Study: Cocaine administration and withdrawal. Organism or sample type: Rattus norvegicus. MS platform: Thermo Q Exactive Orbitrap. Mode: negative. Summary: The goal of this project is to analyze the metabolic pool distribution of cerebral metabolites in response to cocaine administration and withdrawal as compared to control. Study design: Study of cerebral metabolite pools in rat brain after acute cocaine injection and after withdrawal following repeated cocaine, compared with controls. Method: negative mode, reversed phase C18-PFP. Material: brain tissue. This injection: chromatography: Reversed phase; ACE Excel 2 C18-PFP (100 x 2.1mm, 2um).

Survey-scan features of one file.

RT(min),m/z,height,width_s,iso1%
0.61,280.1,9.1e4,2,-
0.61,793.8,8.9e4,2,-
0.61,421.0,8.9e4,2,33
0.61,565.1,8.6e4,2,-
0.61,604.9,8.0e4,3,-
0.61,132.1,7.2e4,2,-
0.61,885.9,6.5e4,2,-
0.61,102.1,6.5e4,2,-
0.61,604.1,5.9e4,2,-
0.61,842.9,5.4e4,2,-
0.61,244.0,7.9e5,2,-
0.61,469.8,1.6e5,2,19
0.61,323.0,1.5e5,2,15
0.61,329.0,1.1e5,2,-
0.61,426.9,9.3e4,2,17
0.61,652.9,8.6e4,2,-
0.61,287.0,7.0e4,3,-
0.61,787.9,6.6e4,2,38
0.61,505.9,6.5e4,2,22
0.61,835.9,6.0e4,2,34
0.61,547.9,5.9e4,2,27
0.61,646.9,5.8e4,2,32
0.61,970.8,5.2e4,3,24
0.62,165.0,3.4e5,2,-
0.62,218.0,2.9e5,2,-
0.62,220.1,8.8e4,2,-
0.62,364.9,7.6e4,2,-
0.63,135.0,1.7e5,2,-
0.63,606.1,1.2e5,2,-
0.64,124.0,4.9e5,3,7
0.64,245.0,2.1e5,3,10
0.64,104.0,1.5e5,2,-
0.64,229.0,7.3e4,2,22
0.64,131.1,6.7e4,3,-
0.64,236.1,6.7e4,2,-
0.64,251.0,5.5e4,5,-
0.64,360.9,5.3e4,3,-
0.65,145.0,9.6e5,2,-
0.65,214.0,5.9e5,3,10
0.65,88.0,9.2e4,2,-
0.65,400.9,7.9e4,2,-
0.65,266.9,7.6e4,5,-
0.65,388.9,6.5e4,2,31
0.65,311.0,6.1e4,3,-
0.65,284.0,5.5e4,2,-
0.65,291.2,5.4e4,2,-
0.66,118.0,3.8e5,3,-
0.66,332.1,2.8e5,3,-
0.66,305.1,1.6e5,3,23
0.66,286.1,9.7e4,3,-
0.66,318.0,8.2e4,3,-
0.66,331.2,7.3e4,3,-
0.66,304.1,6.7e4,3,-
0.66,393.9,6.4e4,3,-
0.66,298.0,1.8e5,3,20
0.66,161.0,1.7e5,7,11
0.67,179.0,1.8e6,2,8
0.67,186.1,9.1e5,2,9
0.67,366.0,4.2e5,2,21
0.67,185.1,3.1e5,2,-
0.67,89.0,3.1e5,2,12
0.67,325.0,2.9e5,3,22
0.67,359.0,2.8e5,2,17
0.67,119.0,2.0e5,2,9
0.67,101.0,1.2e5,3,-
0.67,113.0,1.2e5,2,-
0.67,372.2,1.0e5,2,-
0.67,184.1,9.2e4,2,-
0.67,117.1,8.4e4,2,-
0.67,388.1,8.0e4,2,-
0.67,225.0,7.0e4,2,22
0.67,381.0,6.5e4,2,-
0.67,143.0,6.4e4,2,-
0.67,263.0,6.2e4,3,24
0.67,278.9,5.9e4,2,-
0.67,93.1,5.5e4,2,-
0.67,268.0,5.4e4,3,-
0.67,403.1,5.3e4,3,-
0.68,365.2,1.5e5,2,-
0.68,404.0,1.1e5,2,35
0.68,351.2,1.1e5,2,36
0.68,397.0,6.2e4,2,-
0.68,164.1,2.0e5,2,13
0.68,344.1,1.9e5,2,26
0.68,308.1,1.6e5,2,-
0.68,87.0,1.6e5,2,-
0.68,315.2,1.2e5,1,-
0.68,354.0,8.1e4,2,-
0.68,376.2,7.8e4,2,-
0.68,346.9,7.5e4,2,30
0.68,395.1,5.5e4,3,-
0.68,385.0,5.4e4,2,38
0.68,353.1,5.3e4,2,-
0.69,128.0,3.0e5,2,7
0.69,357.1,2.6e5,2,28
0.69,373.1,2.2e5,4,20
0.70,167.0,4.7e6,2,7
0.70,173.1,1.4e5,5,-
0.70,540.7,9.5e4,2,39
0.70,335.0,1.5e6,2,15
0.70,670.1,9.5e4,2,-
0.70,502.5,5.2e4,3,-
0.72,91.0,2.2e6,2,5
0.72,509.0,5.3e5,2,19
0.72,340.9,5.2e5,3,16
0.72,135.0,3.6e5,2,5
0.72,154.1,3.5e5,3,-
0.72,496.1,1.7e5,3,23
0.72,683.0,2.5e5,3,27
0.72,515.1,1.0e5,3,-
0.73,114.0,3.0e5,3,11
0.73,387.0,5.3e4,3,-
0.74,844.9,7.7e4,2,36
0.74,166.0,6.3e4,3,-
0.74,658.1,5.1e4,4,30
0.76,225.1,9.0e4,3,15
0.78,253.1,1.1e6,3,10
0.78,507.0,8.5e4,2,21
0.79,427.0,1.0e5,2,17
0.81,503.1,1.9e6,2,18
0.81,677.1,2.2e5,2,23
0.81,549.0,8.4e4,2,41
0.81,341.0,8.2e4,2,16
0.82,389.1,1.3e5,2,18
0.84,116.0,3.8e5,2,7
0.84,222.0,7.4e4,2,10
0.85,179.0,1.4e5,2,7
0.86,665.1,8.5e5,2,25
0.86,304.0,1.2e5,2,14
0.88,151.0,3.0e5,2,5
0.88,817.0,6.0e4,2,32
0.91,415.2,2.1e5,3,15
0.91,665.0,6.2e5,2,26
0.93,862.1,1.1e5,2,30
0.94,196.0,1.8e5,2,13
0.96,283.1,9.5e4,2,14
1.00,181.0,1.3e5,2,11
1.00,191.9,9.8e4,3,-
1.03,827.1,1.1e6,5,28
1.03,151.0,6.1e5,2,8
1.03,979.0,1.4e5,3,40
1.04,405.1,5.4e4,2,23
1.05,148.0,8.5e4,2,8
1.06,357.1,7.0e4,4,16
1.08,122.0,5.2e4,2,10
1.18,989.2,1.3e6,2,36
1.19,168.0,5.9e4,2,14
1.25,223.0,2.4e5,3,12
1.26,242.0,8.2e4,3,-
1.33,236.1,8.5e4,2,12
1.34,130.0,2.9e5,2,9
1.34,737.4,1.1e5,2,22
1.35,818.4,2.8e5,3,23
1.35,278.1,2.6e5,2,13
1.35,818.9,2.0e5,3,14
1.35,818.2,1.8e5,3,36
1.35,557.0,1.6e5,2,23
1.37,899.4,3.5e5,2,34
1.37,318.0,1.7e5,2,12
1.38,981.0,2.3e5,2,-
1.38,980.3,2.0e5,2,33
1.38,521.9,1.0e5,2,22
1.39,243.0,1.1e6,2,11
1.39,133.0,7.4e5,2,8
1.39,486.9,5.3e5,2,18
1.39,111.0,4.0e5,2,-
1.39,377.0,5.3e4,2,26
1.40,130.0,3.3e5,2,8
1.40,393.1,6.0e4,2,14
1.41,462.1,1.0e5,2,20
1.42,218.1,1.5e6,2,10
1.42,437.0,3.8e5,2,19
1.44,232.0,6.4e4,2,11
1.45,384.2,8.3e4,2,17
1.46,247.1,1.1e5,2,15
1.49,443.2,2.2e5,2,22
1.49,314.1,5.3e4,2,18
1.50,216.0,5.5e4,2,13
1.52,405.2,3.1e5,2,19
1.53,673.1,1.6e5,2,26
1.54,267.1,3.1e6,2,11
1.54,535.0,4.6e5,1,24
1.54,802.9,2.9e5,2,32
1.54,275.1,1.8e5,2,15
1.55,802.2,6.1e4,1,-
1.55,208.0,5.7e4,2,14
1.56,429.2,2.0e5,2,19
1.57,380.2,2.2e5,2,18
1.57,283.1,1.8e5,3,12
1.59,282.1,7.8e5,2,-
1.59,412.1,1.0e5,2,18
1.59,203.0,8.4e4,2,13
1.59,565.1,8.1e4,2,27
1.64,210.0,1.0e5,2,12
1.64,274.1,5.5e4,2,11
1.67,933.4,6.1e4,2,42
1.69,369.1,1.4e5,2,19
1.70,238.0,1.8e5,2,16
1.75,267.0,1.9e5,2,14
1.75,416.2,1.1e5,2,18
1.75,279.1,5.2e4,2,21
1.78,292.1,5.1e5,2,12
1.78,369.2,2.3e5,2,20
1.78,584.5,7.7e4,2,-
1.78,585.1,4.6e5,2,27
1.78,207.1,1.4e5,2,-
1.82,233.0,4.4e5,2,10
1.82,243.0,5.2e4,2,16
1.83,296.1,8.7e4,2,14
1.83,364.2,7.6e4,2,21
1.87,411.1,9.1e4,2,21
1.88,499.2,1.3e5,2,28
1.89,453.3,9.6e4,2,22
1.89,526.3,5.7e4,2,26
1.89,172.1,1.1e6,2,9
1.90,171.3,6.2e4,3,-
1.92,164.0,5.8e5,2,11
1.92,369.2,5.6e4,2,28
1.93,368.2,6.6e4,2,-
1.94,274.0,2.3e5,2,14
1.95,217.0,9.8e4,2,11
1.96,222.0,2.3e5,2,11
2.00,345.1,8.7e4,2,21
2.03,173.0,1.1e5,2,17
2.04,235.1,1.5e5,2,11
2.05,258.0,1.9e5,2,12
2.05,777.1,6.5e4,2,42
2.06,518.2,3.4e5,2,22
2.10,188.0,3.6e5,2,10
2.10,326.1,1.5e5,2,17
2.10,515.0,7.8e4,2,27
2.10,144.0,5.1e4,2,15
2.13,518.3,9.6e4,2,27
2.13,683.0,5.6e4,2,35
2.13,712.9,1.2e6,2,37
2.13,712.3,2.2e5,3,-
2.13,874.9,7.9e4,3,41
2.14,356.1,2.6e6,2,17
2.14,564.9,9.3e5,2,26
2.14,563.9,1.5e5,2,-
2.14,194.2,6.6e4,2,13
2.14,726.9,5.4e4,2,39
2.15,208.1,3.0e6,2,13
2.15,417.1,5.3e5,2,28
2.15,416.3,2.7e5,2,-
2.15,721.9,2.1e5,2,31
2.15,395.2,7.4e4,2,37
2.15,648.4,6.9e4,2,51
2.15,365.1,3.8e5,2,20
2.15,207.2,3.7e5,2,-
2.16,412.0,2.7e5,2,29
2.16,568.9,9.6e4,2,26
2.16,411.1,6.5e4,2,-
2.16,549.2,6.1e4,2,32
2.17,203.1,2.0e6,2,12
2.17,407.0,5.3e5,2,25
2.17,544.1,3.6e5,2,28
2.17,429.2,8.9e4,2,22
2.17,340.1,5.4e4,2,13
2.18,633.3,1.2e5,2,50
2.18,272.1,1.2e5,2,16
2.18,427.2,1.1e5,2,27
2.18,721.9,7.0e4,2,-
2.18,518.2,5.4e4,2,-
2.19,222.1,5.5e4,2,20
2.22,356.2,2.7e5,2,18
2.22,712.9,5.6e4,3,51
2.26,249.1,2.3e5,2,16
2.26,498.9,5.7e4,1,25
2.27,176.0,1.0e5,2,10
2.28,701.6,8.1e4,2,27
2.29,194.1,5.7e5,2,12
2.40,444.1,5.3e4,2,30
2.42,851.2,5.2e4,2,59
2.43,231.0,7.8e4,2,12
2.43,224.0,7.4e4,2,-
2.50,380.1,8.8e4,2,21
2.58,309.1,8.6e4,3,16
2.60,414.1,1.7e5,3,25
2.63,858.2,6.9e4,5,31
2.63,389.1,3.5e5,2,19
2.63,755.1,5.3e4,2,23
2.68,422.1,5.1e4,9,32
2.71,446.2,7.3e4,2,22
2.72,814.9,7.6e4,2,42
2.73,414.1,4.0e5,2,24
2.74,187.0,1.2e5,2,11
2.76,400.2,4.0e5,2,23
2.76,800.9,6.8e4,2,45
2.83,739.2,1.0e5,2,26
2.88,396.3,1.4e5,2,-
2.88,419.1,1.1e5,2,26
2.88,821.0,7.7e4,2,52
2.88,620.1,7.6e4,2,46
2.89,198.0,4.3e6,2,12
2.89,200.0,1.4e6,2,9
2.89,396.9,1.1e6,2,27
2.89,398.9,5.7e5,2,28
2.89,471.1,1.5e5,2,31
2.89,818.8,6.8e4,2,44
2.89,421.1,6.1e4,2,44
2.89,618.1,5.6e4,2,-
2.91,736.1,8.4e4,2,55
2.92,537.1,1.1e5,2,29
2.92,898.1,8.5e4,2,46
2.92,245.1,4.1e5,2,15
2.92,362.1,2.0e5,5,18
2.92,605.9,1.5e5,3,39
2.92,607.9,6.4e4,1,26
2.92,491.0,5.8e4,2,29
2.93,360.1,6.0e5,4,17
2.93,720.9,2.6e5,4,49
2.93,723.0,1.7e5,4,35
2.95,888.8,5.2e4,2,25
2.99,736.0,7.6e4,2,38
2.99,255.1,6.6e5,2,16
2.99,750.9,2.2e5,2,42
3.02,350.1,9.3e4,2,19
3.07,265.1,8.6e5,2,14
3.07,530.9,2.4e5,2,27
3.07,970.6,6.6e4,4,20
3.08,293.1,1.2e5,2,15
3.11,754.1,1.5e5,2,12
3.12,242.0,9.8e5,2,15
3.12,244.0,9.2e5,2,9
3.12,486.8,3.4e5,2,22
3.12,484.7,1.8e5,2,43
3.12,488.8,1.8e5,2,22
3.12,226.0,1.2e5,2,17
3.12,509.0,8.7e4,3,25
3.12,619.4,6.4e4,3,36
3.13,528.3,8.7e4,2,32
3.27,337.1,1.0e5,2,27
3.41,935.3,9.3e4,3,42
3.46,895.6,1.7e5,1,-
3.46,894.8,1.5e5,3,-
3.46,952.3,9.2e4,3,31
3.47,850.7,1.5e5,2,28
3.48,824.8,5.3e4,2,-
3.49,329.2,5.6e4,2,23
3.52,849.8,6.2e4,3,-
3.54,774.1,9.1e4,2,8
3.58,748.1,5.8e4,2,-
3.60,798.9,1.2e5,2,4
3.60,451.4,1.1e5,2,31
3.60,513.1,1.0e5,2,36
3.60,638.9,5.4e4,2,-
3.73,881.6,5.4e4,2,8
3.81,869.5,1.0e5,3,46
3.83,457.2,5.6e4,2,31
3.84,665.7,7.3e4,2,-
3.91,596.9,9.2e4,2,-
3.91,795.9,8.1e4,3,12
3.92,647.7,5.6e4,3,-
3.93,647.8,8.0e4,3,-
4.06,158.2,2.4e6,2,10
4.06,157.4,5.4e5,2,-
4.07,156.3,8.1e4,2,-
4.07,355.2,5.5e4,2,9
4.11,487.3,9.3e5,2,25
4.11,243.3,2.6e5,2,4
4.11,509.3,1.2e5,2,29
4.11,975.4,1.0e5,2,49
4.11,997.5,6.3e4,2,63
4.13,283.2,1.6e5,2,15
4.18,444.2,7.8e4,2,32
4.40,285.2,3.8e5,2,19
4.45,471.3,6.4e4,2,28
4.45,309.3,5.6e4,2,18
4.52,471.3,1.1e5,2,26
4.53,333.3,1.8e5,2,24
4.61,335.2,7.4e4,2,23
4.63,239.2,6.8e4,2,16
4.65,293.2,5.7e5,2,21
4.67,311.3,7.6e5,2,19
4.67,155.2,7.7e4,2,-
4.67,333.3,6.3e4,2,29
4.68,243.1,1.3e5,2,14
4.69,305.1,6.1e4,2,23
4.81,379.9,1.2e5,2,19
4.81,382.0,8.0e4,2,20
4.82,422.3,7.2e4,2,27
4.86,213.2,5.7e4,2,17
4.87,313.2,3.0e5,2,18
4.88,361.2,6.5e4,2,22
4.89,394.3,9.7e4,2,28
4.90,190.2,5.9e6,2,11
4.90,241.2,7.1e5,2,16
4.90,188.3,1.4e5,2,-
4.91,215.1,1.3e5,2,13
4.93,171.1,5.2e4,2,11
4.94,422.3,7.2e4,2,26
4.98,412.9,9.2e4,1,8
4.99,514.3,8.5e4,2,35
5.00,243.2,2.2e5,2,18
5.01,241.2,4.4e5,2,16
5.02,407.3,6.2e5,2,27
5.02,837.6,9.2e4,2,-
5.02,491.0,8.3e4,2,34
5.03,223.2,8.1e4,2,15
